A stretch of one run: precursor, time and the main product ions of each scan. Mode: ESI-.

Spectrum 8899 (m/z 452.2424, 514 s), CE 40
strong (>30%): 255.2233 253.2169 254.2204
medium (5-30%): 227.2010 78.9577 112.9844

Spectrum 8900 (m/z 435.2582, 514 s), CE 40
strong (>30%): 267.2327
medium (5-30%): 435.2526 241.2167 227.2009 78.9577 269.2129 218.7502
weak (<5%): 167.0103 268.2362 185.0215 59.0126 110.9839

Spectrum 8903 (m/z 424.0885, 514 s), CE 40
strong (>30%): 227.2013
medium (5-30%): 78.9578 196.0373
weak (<5%): 140.0106

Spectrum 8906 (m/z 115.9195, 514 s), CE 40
strong (>30%): 115.9196 99.9245
weak (<5%): 100.9249

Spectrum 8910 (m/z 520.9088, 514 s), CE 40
strong (>30%): 152.9947 253.2171 112.9843 78.9578 255.2227 452.2693 254.2206 248.9597
medium (5-30%): 227.2017 218.8448 180.9725 316.9482 218.1561 218.1178

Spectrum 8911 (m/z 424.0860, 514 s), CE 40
strong (>30%): 227.2013
medium (5-30%): 78.9578 196.0372
weak (<5%): 140.0107

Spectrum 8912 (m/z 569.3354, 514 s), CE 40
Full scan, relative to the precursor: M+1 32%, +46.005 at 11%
strong (>30%): 253.2169 152.9947
medium (5-30%): 78.9578 217.8828 217.9209 96.9686
weak (<5%): 254.2210 407.2212

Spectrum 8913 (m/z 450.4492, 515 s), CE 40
strong (>30%): 253.2173
medium (5-30%): 254.2204
weak (<5%): 78.9578

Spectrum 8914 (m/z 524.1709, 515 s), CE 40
strong (>30%): 227.2009 78.9578 152.9948 253.2173 456.2436 524.1720 228.2046
medium (5-30%): 492.2766 196.8942 488.1552 179.8915 141.9590 178.8835 99.9242

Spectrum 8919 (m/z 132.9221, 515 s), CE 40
strong (>30%): 115.9195
medium (5-30%): 132.9221 116.9195 117.9172 100.9322

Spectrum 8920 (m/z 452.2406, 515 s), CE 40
strong (>30%): 255.2233 254.2204 253.2171 227.2011
medium (5-30%): 78.9578 112.9844 152.9948
weak (<5%): 248.9605 140.0103

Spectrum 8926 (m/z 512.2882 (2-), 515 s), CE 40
strong (>30%): 267.2328 512.2878 152.9945
medium (5-30%): 78.9578 218.1790 757.3503 218.2159 224.8673 268.2373
weak (<5%): 519.9450 117.1411 819.8813 603.3383 96.9689

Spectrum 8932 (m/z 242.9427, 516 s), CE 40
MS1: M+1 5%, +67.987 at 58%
strong (>30%): 174.9552 146.9601
medium (5-30%): 118.9649 219.2797
weak (<5%): 160.9761

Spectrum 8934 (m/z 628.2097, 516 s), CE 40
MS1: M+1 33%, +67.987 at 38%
strong (>30%): 227.2011 424.2469
medium (5-30%): 492.2319 78.9577 196.0368 112.9841 152.9948
weak (<5%): 478.2439 291.3529 439.8594 61.0055 227.2229

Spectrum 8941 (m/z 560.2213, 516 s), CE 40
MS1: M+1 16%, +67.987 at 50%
strong (>30%): 227.2012 424.2462
medium (5-30%): 492.2301 78.9577 217.9360 196.0368 228.2049 152.9945
weak (<5%): 112.9844 217.9700

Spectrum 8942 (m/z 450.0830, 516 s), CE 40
strong (>30%): 253.2172
medium (5-30%): 78.9578
weak (<5%): 196.0370 140.0106

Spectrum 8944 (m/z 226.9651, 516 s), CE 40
strong (>30%): 158.9774 130.9824
medium (5-30%): 114.9870 102.9874 142.9917 162.9984 86.9925 178.9918 207.0070
weak (<5%): 214.1709

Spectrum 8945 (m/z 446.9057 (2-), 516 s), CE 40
strong (>30%): 174.9551 242.9432 146.9596
medium (5-30%): 311.1696 303.4525 379.1577 78.9581 196.0370 310.9326 471.2740 530.5795 497.9880 226.3600 76.4871

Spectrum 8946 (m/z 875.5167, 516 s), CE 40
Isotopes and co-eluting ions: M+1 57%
strong (>30%): 253.2168 227.2007 450.2620 424.2462
medium (5-30%): 218.8310 78.9578 218.8541 196.0383 140.0105 227.2249 365.8628 152.9933
weak (<5%): 218.8088 218.8820

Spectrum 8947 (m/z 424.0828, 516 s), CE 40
strong (>30%): 227.2012
medium (5-30%): 78.9578 196.0372
weak (<5%): 140.0105

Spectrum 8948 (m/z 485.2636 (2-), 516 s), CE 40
strong (>30%): 227.2007 253.2171 152.9945 218.3613 78.9578 485.2610
medium (5-30%): 228.2053 224.8700 424.9876 218.3237 224.8484 103.5690 303.4311 159.4117

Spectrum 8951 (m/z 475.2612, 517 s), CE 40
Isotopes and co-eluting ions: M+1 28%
strong (>30%): 78.9578 475.2616
medium (5-30%): 269.0957 205.1589 218.8298 218.8523 149.0962 218.2327
weak (<5%): 218.8072

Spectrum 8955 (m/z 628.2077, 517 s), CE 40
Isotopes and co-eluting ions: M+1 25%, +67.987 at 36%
strong (>30%): 227.2008 424.2465
medium (5-30%): 492.2356 78.9577 196.0378 112.9844 152.9944 88.1204

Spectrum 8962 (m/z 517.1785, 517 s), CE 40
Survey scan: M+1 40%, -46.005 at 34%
strong (>30%): 253.2169 450.2624
medium (5-30%): 78.9578 152.9946 218.1730 196.0364 140.0107
weak (<5%): 381.2060 253.1862 50.0290

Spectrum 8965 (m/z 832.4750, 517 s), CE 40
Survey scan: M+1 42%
strong (>30%): 152.9948 381.2045 78.9578 253.2170 450.2621
medium (5-30%): 96.9682
weak (<5%): 171.0058 196.0370 227.2005 381.2602

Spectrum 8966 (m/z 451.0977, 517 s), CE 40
strong (>30%): 253.2172 254.2206
medium (5-30%): 78.9578 196.0372 140.0106
weak (<5%): 214.0483

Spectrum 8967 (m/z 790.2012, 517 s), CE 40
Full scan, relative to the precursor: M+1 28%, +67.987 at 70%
strong (>30%): 253.2169 112.9843 518.2466
medium (5-30%): 450.2611 78.9578 196.0370 787.7587 315.1859 140.0103

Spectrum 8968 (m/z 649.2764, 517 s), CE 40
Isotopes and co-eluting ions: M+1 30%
strong (>30%): 217.9236 78.9578 152.9948 649.2723 171.0056
medium (5-30%): 96.9682 421.2370 218.0733 622.7927 103.1041 57.9141

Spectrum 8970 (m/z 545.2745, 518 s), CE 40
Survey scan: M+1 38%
strong (>30%): 218.0125 152.9948 78.9580 253.2181 218.0477 224.8780
medium (5-30%): 163.0762 496.8736 217.9730 331.6605 353.1641 77.0147

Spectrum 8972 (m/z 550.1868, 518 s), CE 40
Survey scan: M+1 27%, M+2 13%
strong (>30%): 78.9578 550.1873 152.9948 196.8940 253.2170
medium (5-30%): 179.8912 514.1657 115.9194 178.8830 99.9244 141.9590 180.8996 532.1768 407.2201

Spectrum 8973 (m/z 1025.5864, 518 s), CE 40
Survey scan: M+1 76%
strong (>30%): 152.9948 78.9578 267.2327 1025.5918 560.2986
medium (5-30%): 603.3455
weak (<5%): 96.9682 171.0048

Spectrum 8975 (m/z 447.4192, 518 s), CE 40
strong (>30%): 174.9551 242.9425 217.8771 217.8503 146.9599
medium (5-30%): 311.1696 96.9687 400.9052 145.0104 175.9575 165.1925 109.0928

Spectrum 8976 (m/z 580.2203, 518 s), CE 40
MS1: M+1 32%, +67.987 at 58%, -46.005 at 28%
strong (>30%): 78.9578 152.9947 534.2131
medium (5-30%): 164.9266 196.0366 298.0010 373.1463 253.2174 407.2225 279.9902 136.9315 140.0109 62.9359 129.0180

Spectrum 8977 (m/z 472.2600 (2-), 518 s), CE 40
strong (>30%): 227.2009 196.0368 218.1479 218.1755 78.9578 152.9946
medium (5-30%): 692.6393 73.0305 420.2298 526.9035 71.8543 269.8673

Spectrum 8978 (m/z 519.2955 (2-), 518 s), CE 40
strong (>30%): 254.2204 451.2655 253.2169
medium (5-30%): 78.9578 196.0371 152.9947
weak (<5%): 450.2625 140.0106

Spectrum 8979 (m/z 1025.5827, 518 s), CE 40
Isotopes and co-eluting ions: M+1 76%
strong (>30%): 152.9946 78.9577 267.2328 1025.5885
medium (5-30%): 560.2992
weak (<5%): 96.9685 150.9790 610.7328 870.1111 378.8321 486.4986

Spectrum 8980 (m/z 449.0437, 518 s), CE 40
strong (>30%): 253.2180
medium (5-30%): 78.9578 196.0372
weak (<5%): 140.0106

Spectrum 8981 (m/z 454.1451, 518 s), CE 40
strong (>30%): 227.2011
medium (5-30%): 152.9948 255.2235 78.9577 254.2203 256.2252
weak (<5%): 253.2168 112.9842 229.2067

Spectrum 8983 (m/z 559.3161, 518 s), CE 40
strong (>30%): 227.2015 152.9946 78.9580 253.2171 221.0215 559.3162 220.9957
medium (5-30%): 424.2422 454.2938 191.8559 155.0052

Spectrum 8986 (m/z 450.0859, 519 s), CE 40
strong (>30%): 253.2173 254.2205
medium (5-30%): 78.9578 196.0372 140.0107

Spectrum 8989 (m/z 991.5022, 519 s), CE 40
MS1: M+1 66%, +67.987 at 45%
strong (>30%): 253.2169 450.2622
medium (5-30%): 78.9577 196.0374 923.5142 518.2480 140.0103
weak (<5%): 254.2207 451.2664

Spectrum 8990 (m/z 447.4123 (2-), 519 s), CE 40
strong (>30%): 174.9550 218.5990 146.9599 242.9431
medium (5-30%): 227.3936 311.1703 253.2136 710.5582 141.6142 421.6288 182.1351 149.4184 118.4018

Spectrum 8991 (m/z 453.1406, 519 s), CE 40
strong (>30%): 254.2204 255.2233 256.2259 253.2169 78.9578
medium (5-30%): 112.9843 228.2045 227.2013 80.9620 198.0417 196.0370 248.9601 140.0107
weak (<5%): 180.9719

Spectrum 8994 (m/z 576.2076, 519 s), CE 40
strong (>30%): 253.2173 152.9954 508.2213 450.2604
medium (5-30%): 78.9580 196.0368 450.1860 283.9683 115.9804 106.0063

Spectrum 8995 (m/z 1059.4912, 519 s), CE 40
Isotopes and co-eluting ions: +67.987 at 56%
strong (>30%): 253.2169 450.2621
medium (5-30%): 518.2490 78.9577 196.0372 219.2737 923.5181 254.2206
weak (<5%): 219.2478 140.0102 451.2660

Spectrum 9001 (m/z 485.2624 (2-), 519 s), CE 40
strong (>30%): 227.2011 253.2166 218.3753 218.3382 78.9580 152.9951 218.6160 218.6372
medium (5-30%): 485.2629 218.5973 218.6612 575.5483 877.0427 218.4044

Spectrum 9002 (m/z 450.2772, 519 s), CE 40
strong (>30%): 253.2173
medium (5-30%): 78.9578 196.0371 140.0106

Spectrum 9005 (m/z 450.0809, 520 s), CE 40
strong (>30%): 253.2173
medium (5-30%): 78.9578 196.0373
weak (<5%): 140.0107

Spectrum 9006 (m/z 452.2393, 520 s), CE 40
strong (>30%): 255.2233 253.2170 254.2204
medium (5-30%): 78.9578 196.0373 227.2007 140.0107 197.0409 198.0413 80.9619

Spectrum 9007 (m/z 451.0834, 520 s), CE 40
strong (>30%): 253.2172 254.2205 78.9578
medium (5-30%): 196.0371 140.0105

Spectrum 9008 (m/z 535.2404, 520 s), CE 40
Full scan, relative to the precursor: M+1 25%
strong (>30%): 253.2169 61.9871 450.2625 535.2374
medium (5-30%): 78.9578 196.0373 152.9948 227.2008 140.0103
weak (<5%): 254.2211 253.1866 390.9807 122.8384 93.9036

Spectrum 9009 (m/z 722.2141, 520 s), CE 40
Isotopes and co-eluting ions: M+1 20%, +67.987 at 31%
strong (>30%): 253.2168 450.2604 112.9845 518.2538
medium (5-30%): 196.0374 78.9579 224.8799 312.3352 224.8576 639.5054 651.7946

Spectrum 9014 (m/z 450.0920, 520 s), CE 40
strong (>30%): 253.2172
medium (5-30%): 78.9578 196.0373
weak (<5%): 140.0106

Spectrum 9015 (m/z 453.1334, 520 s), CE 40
strong (>30%): 254.2205 255.2234 256.2259 253.2171
medium (5-30%): 78.9578 198.0418 112.9842 80.9620 196.0373 140.0107 228.2045
weak (<5%): 197.0409 142.0148 227.2013

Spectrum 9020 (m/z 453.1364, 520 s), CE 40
strong (>30%): 254.2205 255.2233 256.2259 253.2171
medium (5-30%): 78.9578 198.0417 80.9620 196.0374 112.9844 140.0104
weak (<5%): 197.0406 228.2042 142.0149 152.9947

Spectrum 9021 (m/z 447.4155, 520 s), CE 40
strong (>30%): 174.9549 146.9601 253.2168 221.8610 221.8352 242.9444
medium (5-30%): 78.9579 96.9683 422.0813 314.7596 72.9365

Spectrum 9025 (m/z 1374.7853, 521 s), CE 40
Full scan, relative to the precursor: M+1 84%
strong (>30%): 253.2169 450.2619 923.5149
medium (5-30%): 196.0371 218.1566
weak (<5%): 924.5179 140.0109 254.2203

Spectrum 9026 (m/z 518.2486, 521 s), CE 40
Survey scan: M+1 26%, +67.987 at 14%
strong (>30%): 253.2170 450.2623
medium (5-30%): 78.9578 196.0374
weak (<5%): 140.0102 218.1497 50.0289

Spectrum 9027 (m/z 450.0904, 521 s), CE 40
strong (>30%): 253.2171
medium (5-30%): 78.9578 196.0371
weak (<5%): 140.0105

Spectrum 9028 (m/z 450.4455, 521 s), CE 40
strong (>30%): 253.2172
medium (5-30%): 78.9578 196.0372 254.2206
weak (<5%): 140.0106

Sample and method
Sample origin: Edwardsiella tarda
Mass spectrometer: Agilent 6470A
Strain: ATCC 15947
Material: Bacterial cells
Treatment: control (no arginine)
Time: 5 h
Medium: M9 minimal medium
Run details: sample source: Wild-type
Project: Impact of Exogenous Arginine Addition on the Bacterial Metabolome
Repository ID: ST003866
